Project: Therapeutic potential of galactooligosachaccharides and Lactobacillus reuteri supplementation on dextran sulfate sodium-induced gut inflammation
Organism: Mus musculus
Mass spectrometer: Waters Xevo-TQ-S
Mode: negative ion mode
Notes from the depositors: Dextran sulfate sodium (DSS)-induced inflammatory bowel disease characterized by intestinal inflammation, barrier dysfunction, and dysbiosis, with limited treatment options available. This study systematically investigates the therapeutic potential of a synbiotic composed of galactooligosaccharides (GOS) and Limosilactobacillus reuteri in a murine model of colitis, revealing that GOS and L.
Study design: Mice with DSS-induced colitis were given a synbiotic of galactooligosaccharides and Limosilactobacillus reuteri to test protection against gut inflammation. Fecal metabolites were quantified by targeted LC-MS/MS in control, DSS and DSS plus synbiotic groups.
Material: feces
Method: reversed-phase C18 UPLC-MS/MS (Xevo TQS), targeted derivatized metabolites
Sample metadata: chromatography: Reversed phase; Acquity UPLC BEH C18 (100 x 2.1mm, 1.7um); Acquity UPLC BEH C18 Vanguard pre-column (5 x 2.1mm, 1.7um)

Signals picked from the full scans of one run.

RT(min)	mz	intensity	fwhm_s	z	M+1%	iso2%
3.73	355.100	4.5e5	5	-	-	-
3.73	288.800	1.8e3	2	-	-	-
3.74	320.100	8.5e5	3	-	-	-
3.74	313.900	1.6e6	3	-	-	-
3.82	237.800	3.1e4	4	-	-	-
3.82	283.800	9.0e6	4	-	-	-
3.82	288.800	6.2e5	3	-	-	-
3.83	284.010	3.1e6	4	-	-	-
3.94	320.100	1.1e3	1	-	-	-
4.03	313.900	8.7e3	2	-	-	-
4.03	355.100	8.7e5	8	-	-	-
4.06	284.010	8.5e5	6	-	-	-
4.07	283.800	1.2e5	4	-	-	-
4.11	284.020	1.0e6	6	-	-	-
4.17	253.900	6.9e4	2	-	-	-
4.22	283.800	2.7e3	2	-	-	-
4.25	237.800	3.6e4	2	-	-	-
4.26	253.900	2.1e4	1	-	-	-
4.29	284.020	3.1e3	1	-	-	-
4.31	243.800	9.7e2	5	-	-	-
4.32	288.800	1.2e2	1	-	-	-
4.34	283.800	2.2e3	2	-	-	-
